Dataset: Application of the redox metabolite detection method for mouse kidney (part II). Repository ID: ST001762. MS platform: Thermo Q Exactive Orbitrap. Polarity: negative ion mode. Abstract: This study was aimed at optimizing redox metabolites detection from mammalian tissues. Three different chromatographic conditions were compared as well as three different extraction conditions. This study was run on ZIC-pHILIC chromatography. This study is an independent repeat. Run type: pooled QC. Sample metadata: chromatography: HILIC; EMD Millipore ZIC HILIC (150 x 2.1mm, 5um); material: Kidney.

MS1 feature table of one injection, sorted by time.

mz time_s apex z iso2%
872.601 124 9.3e4 - -
594.343 124 7.9e4 - -
256.101 125 7.7e4 - -
435.252 125 8.9e5 - -
226.145 125 8.6e5 1 -
478.294 125 7.9e5 - -
151.040 125 5.9e5 - -
169.123 125 5.7e5 - -
571.290 125 5.5e5 1 -
433.236 125 5.0e5 1 -
460.328 125 4.8e5 - -
795.563 125 4.8e5 - -
436.284 125 4.7e5 1 -
476.278 125 4.5e5 1 -
239.165 125 4.0e5 - -
570.343 125 3.3e5 - -
606.342 125 2.9e5 - -
486.344 125 2.5e5 - -
464.315 125 2.5e5 1 -
187.134 125 1.9e5 - -
395.257 125 1.8e5 - -
540.331 125 1.7e5 - -
463.283 125 1.7e5 - -
457.235 125 1.6e5 1 -
612.391 125 1.5e5 - -
386.212 125 1.5e5 - -
488.359 125 1.5e5 - -
300.935 125 1.5e5 - -
568.363 125 1.4e5 1 -
610.374 125 1.3e5 - -
458.313 125 1.1e5 - -
438.299 125 1.0e5 - -
163.113 125 1.0e5 - -
238.054 125 1.0e5 - -
330.134 125 1.0e5 - -
250.145 125 9.8e4 - -
131.035 125 9.5e4 - -
793.548 125 9.4e4 - -
246.117 125 9.2e4 - -
789.531 125 9.1e4 - -
461.268 125 9.0e4 - -
292.192 125 8.9e4 - -
463.302 125 8.8e4 - -
224.129 127 1.2e5 - -
270.117 127 1.6e5 - -
211.134 127 1.2e5 - -
398.328 127 1.1e5 - -
214.145 127 1.0e5 - -
816.544 127 1.0e5 - -
86.000 127 9.3e4 - -
316.041 128 2.3e5 - -
282.044 128 2.2e5 - -
484.328 128 1.8e5 1 -
431.218 128 1.5e5 1 -
461.332 128 1.2e5 - -
522.356 128 1.1e5 - -
243.992 128 2.3e5 - -
479.298 128 2.1e5 - -
166.040 128 1.8e5 - -
167.108 128 1.7e5 - -
150.056 128 1.6e5 - -
290.117 128 1.4e5 - -
372.069 128 1.3e5 - -
258.117 128 1.3e5 - -
327.139 128 1.0e5 - -
315.175 128 9.6e4 - -
227.166 128 9.5e4 - -
482.315 128 9.2e4 - -
387.203 128 8.4e4 - -
570.378 128 7.9e4 - -
459.251 129 1.0e5 - -
555.315 129 9.3e4 - -
200.129 130 8.6e5 - -
244.155 130 6.2e5 1 -
155.108 130 3.5e5 - -
183.103 130 2.5e5 - -
412.117 130 2.2e5 - -
436.256 130 2.0e5 - -
137.941 130 1.6e5 - -
210.114 130 1.6e5 - -
768.552 130 1.1e5 - -
333.007 130 1.1e5 - -
167.038 130 1.0e5 - -
578.310 130 1.0e5 - -
127.113 130 8.5e4 - -
571.346 130 8.2e4 - -
227.071 130 8.1e4 - -
494.325 131 3.1e5 1 -
543.350 131 2.6e5 - -
464.278 131 1.1e5 - -
432.297 131 9.6e4 - -
343.192 131 1.7e5 - -
149.010 131 1.1e5 - -
207.139 131 1.0e5 - -
180.019 131 9.7e4 - -
96.985 131 8.0e4 - -
149.097 131 7.6e4 - -
223.134 131 7.6e4 - -
301.158 132 4.3e5 1 -
198.114 133 6.0e5 1 -
554.311 133 2.7e5 - -
556.281 133 1.4e5 - -
395.054 133 1.2e5 - -
369.313 133 1.1e5 - -
173.118 133 1.1e5 - -
233.075 133 1.0e5 - -
229.145 133 9.2e4 - -
468.250 133 8.8e4 - -
197.996 133 8.7e4 - -
286.166 133 7.8e4 - -
239.048 133 7.5e4 - -
243.179 134 9.0e4 - -
141.092 134 2.4e5 - -
268.028 134 1.1e5 - -
361.202 135 1.7e5 - -
359.187 135 1.1e5 - -
346.051 136 9.2e5 1 6
242.176 136 5.1e5 - -
277.156 136 2.2e5 1 -
320.151 136 1.0e5 - -
224.039 136 1.0e5 - -
182.964 136 9.1e4 - -
153.992 136 8.7e4 - -
274.919 136 8.5e4 - -
528.294 136 8.3e4 - -
303.138 136 8.3e4 - -
342.284 136 7.7e4 - -
302.061 137 1.9e5 - -
305.161 137 1.6e5 1 -
185.987 137 8.7e5 1 -
187.007 137 7.1e5 - -
256.155 137 2.1e5 - -
207.058 137 1.9e5 - -
226.181 137 1.0e5 - -
268.073 137 1.0e5 - -
116.934 137 9.9e4 - -
240.124 137 9.9e4 - -
345.207 137 9.3e4 - -
243.081 137 8.7e4 - -
145.123 137 8.6e4 - -
398.102 139 6.9e5 1 32
246.992 139 2.1e5 - -
252.043 139 1.8e5 - -
313.119 139 1.6e5 1 -
235.121 139 1.4e5 - -
107.050 139 8.9e4 - -
107.934 139 7.8e4 - -
273.098 139 7.7e4 - -
215.020 140 8.5e5 1 -
243.171 140 3.8e5 1 14
341.281 140 3.5e5 - -
228.015 140 3.3e5 - -
159.103 140 2.5e5 - -
254.140 140 2.0e5 - -
312.055 140 1.9e5 - -
249.070 140 1.7e5 - -
136.040 140 1.6e5 - -
102.056 140 1.4e5 - -
225.008 140 1.4e5 - -
239.140 140 1.3e5 - -
199.134 140 1.1e5 - -
130.095 140 9.6e4 - -
390.171 140 9.6e4 - -
252.080 140 8.7e4 - -
268.155 141 2.5e5 1 -
228.160 141 8.9e4 - -
184.098 142 3.3e5 - -
228.051 142 1.7e5 - -
188.039 142 1.1e5 - -
218.049 142 1.0e5 - -
169.098 142 8.4e4 - -
113.097 142 8.1e4 - -
331.007 143 3.8e5 - -
311.081 143 1.3e5 - -
115.076 143 7.6e5 - -
207.012 143 6.3e5 - -
145.077 143 5.1e5 - -
360.239 143 3.1e5 1 -
216.051 143 2.6e5 - -
379.060 143 1.4e5 - -
185.969 143 1.1e5 - -
111.045 143 9.5e4 - -
415.234 143 9.1e4 - -
254.013 143 8.2e4 - -
211.098 143 7.7e4 - -
142.070 144 8.3e5 - -
186.059 144 5.9e5 - -
228.124 144 5.3e5 1 -
224.978 144 2.9e5 - -
185.028 144 1.4e5 - -
149.993 144 1.4e5 - -
796.566 144 1.4e5 - -
171.066 144 1.3e5 - -
378.242 144 1.2e5 - -
329.668 144 1.1e5 - -
238.128 144 9.9e4 - -
263.140 144 9.4e4 - -
873.675 144 9.0e4 - -
313.250 144 8.8e4 - -
333.113 144 8.3e4 - -
251.086 146 7.6e5 1 7
433.209 146 1.1e5 - -
345.120 146 1.0e5 - -
515.981 146 5.2e5 1 -
206.004 146 5.0e5 - -
182.046 146 3.1e5 - -
474.101 146 2.9e5 - -
503.981 146 2.9e5 1 -
99.009 146 2.6e5 - -
227.165 146 2.2e5 - -
175.025 146 1.8e5 - -
159.066 146 1.6e5 - -
231.081 146 1.6e5 - -
391.604 146 1.5e5 - -
127.076 146 1.5e5 - -
342.988 146 1.2e5 - -
216.070 146 1.1e5 - -
440.111 146 9.5e4 - -
178.051 146 9.4e4 - -
199.097 146 8.7e4 - -
389.218 146 8.7e4 - -
333.032 146 8.7e4 - -
303.036 146 8.6e4 - -
150.002 146 8.6e4 - -
273.128 146 7.9e4 - -
254.059 146 7.7e4 - -
255.160 147 4.8e5 1 -
351.003 147 1.4e5 - -
381.543 147 1.3e5 - -
381.124 147 1.2e5 - -
512.655 147 7.9e4 - -
171.103 147 9.3e5 1 -
214.109 147 8.0e5 - -
242.140 147 7.9e5 1 -
221.037 147 7.5e5 1 29
229.156 147 7.2e5 1 -
178.966 147 6.2e5 - -
193.035 147 5.9e5 - -
236.093 147 5.3e5 - -
129.056 147 4.9e5 - -
112.986 147 4.9e5 - -
138.020 147 4.8e5 - -
525.161 147 4.7e5 2 -
513.665 147 4.5e5 1 -
513.161 147 3.8e5 1 -
157.087 147 3.6e5 - -
149.061 147 3.4e5 - -
381.001 147 3.3e5 1 -
501.665 147 3.2e5 2 -
461.041 147 3.2e5 - -
161.036 147 3.2e5 - -
201.040 147 3.1e5 - -
235.492 147 2.7e5 - -
500.657 147 2.3e5 2 -
179.065 147 2.2e5 - -
160.077 147 2.2e5 - -
515.680 147 2.1e5 - -
152.989 147 2.0e5 - -
419.617 147 2.0e5 2 -
312.996 147 2.0e5 - -
401.219 147 2.0e5 1 -
178.984 147 1.9e5 - -
162.023 147 1.9e5 - -
141.983 147 1.9e5 - -
322.778 147 1.9e5 - -
436.079 147 1.7e5 - -
515.174 147 1.7e5 1 -
537.160 147 1.7e5 2 -
524.656 147 1.6e5 - -
394.118 147 1.6e5 - -
415.198 147 1.6e5 - -
239.997 147 1.5e5 - -
314.107 147 1.4e5 - -
151.051 147 1.3e5 - -
486.641 147 1.3e5 2 -
372.547 147 1.3e5 - -
387.203 147 1.3e5 1 -
314.253 147 1.3e5 - -
96.970 147 1.3e5 - -
74.025 147 1.2e5 - -
442.091 147 1.2e5 - -
259.034 147 1.1e5 - -
241.035 147 1.1e5 - -
113.024 147 1.0e5 - -
226.028 147 1.0e5 - -
273.171 147 1.0e5 - -
317.077 147 1.0e5 - -
281.139 147 9.8e4 - -
145.087 147 9.6e4 - -
322.107 147 9.4e4 - -
270.171 147 9.2e4 - -
536.652 147 9.0e4 - -
313.434 147 8.8e4 - -
327.135 147 8.7e4 - -
334.050 147 8.7e4 - -
312.237 147 8.7e4 - -
227.129 147 8.6e4 - -
347.135 147 8.4e4 - -
373.224 147 7.7e4 - -
547.078 147 7.6e4 - -
234.697 147 7.5e4 - -
399.086 149 4.7e5 1 24
385.035 149 3.2e5 1 -
240.051 149 3.1e5 - -
315.023 149 1.4e5 - -
264.043 149 1.3e5 - -
121.041 149 9.1e5 - -
202.109 149 7.2e5 - -
283.049 149 5.6e5 1 39
149.036 149 5.4e5 - -
392.102 149 5.2e5 2 -
107.061 149 3.2e5 - -
384.596 149 2.1e5 - -
487.650 149 1.8e5 2 -
241.145 149 1.7e5 - -
377.588 149 1.4e5 2 -
285.218 149 1.4e5 - -
382.551 149 1.4e5 - -
233.095 149 1.3e5 - -
746.517 149 1.3e5 - -
102.056 149 1.2e5 - -
185.082 149 1.1e5 - -
293.051 149 1.0e5 - -
167.046 149 9.8e4 - -
407.281 149 9.5e4 - -
397.070 149 9.4e4 - -
499.649 149 9.4e4 2 -
168.012 149 9.2e4 - -
267.160 149 9.1e4 - -
412.610 149 8.0e4 - -
553.338 150 1.7e5 1 -
276.165 150 6.3e5 2 -
88.004 150 1.4e5 - -
155.071 150 9.5e4 - -
115.004 150 8.6e4 - -
811.536 150 8.2e4 - -
155.108 152 1.1e5 - -
238.064 152 9.0e4 - -
137.036 152 7.9e4 - -
171.066 153 1.4e5 - -
113.061 153 9.5e4 - -
848.604 153 9.3e4 - -
171.012 155 3.0e5 - -
149.000 155 1.7e5 - -
224.022 155 1.6e5 - -
413.942 155 8.5e4 - -
235.091 155 8.5e4 - -
96.985 155 7.7e4 - -
137.024 156 1.1e5 - -
212.056 156 1.0e5 - -
178.985 158 2.3e5 - -
96.999 158 1.3e5 - -
229.029 158 1.3e5 - -
290.990 159 1.2e5 - -
182.987 159 2.7e5 - -
219.096 159 1.3e5 - -
160.949 159 1.1e5 - -
159.030 159 9.0e4 - -
179.003 159 7.9e4 - -
210.023 161 1.9e5 - -
193.070 161 1.8e5 - -
275.041 161 1.4e5 - -
223.030 161 1.3e5 - -
147.030 161 1.1e5 - -
197.082 161 1.1e5 - -
74.025 161 8.3e4 - -
150.998 161 8.3e4 - -
119.050 161 7.7e4 - -
723.520 161 7.6e4 - -
149.000 162 3.0e5 - -
217.065 162 1.1e5 - -
282.008 162 1.1e5 - -
364.061 162 9.7e4 - -
113.024 162 9.5e4 - -
131.071 164 8.3e5 1 -
382.017 164 1.3e5 - -
245.030 164 1.1e5 - -
236.048 165 8.2e5 - -
101.024 165 6.1e5 - -
173.118 165 3.4e5 - -
171.005 165 1.5e5 - -
92.022 165 9.6e4 - -
165.056 165 7.9e4 - -
93.019 165 7.9e4 - -
225.186 165 7.8e4 - -
256.046 167 2.8e5 1 -
238.045 167 2.6e5 - -
277.129 167 2.3e5 1 -
160.044 167 1.4e5 - -
796.566 167 9.5e4 - -
252.043 167 8.0e4 - -
171.999 168 4.8e5 - -
179.989 168 2.8e5 - -
179.000 168 2.5e5 - -
181.991 168 2.0e5 - -
178.985 168 1.9e5 - -
254.013 168 1.3e5 - -
137.036 168 1.1e5 - -
74.991 168 1.0e5 - -
182.964 168 1.0e5 - -
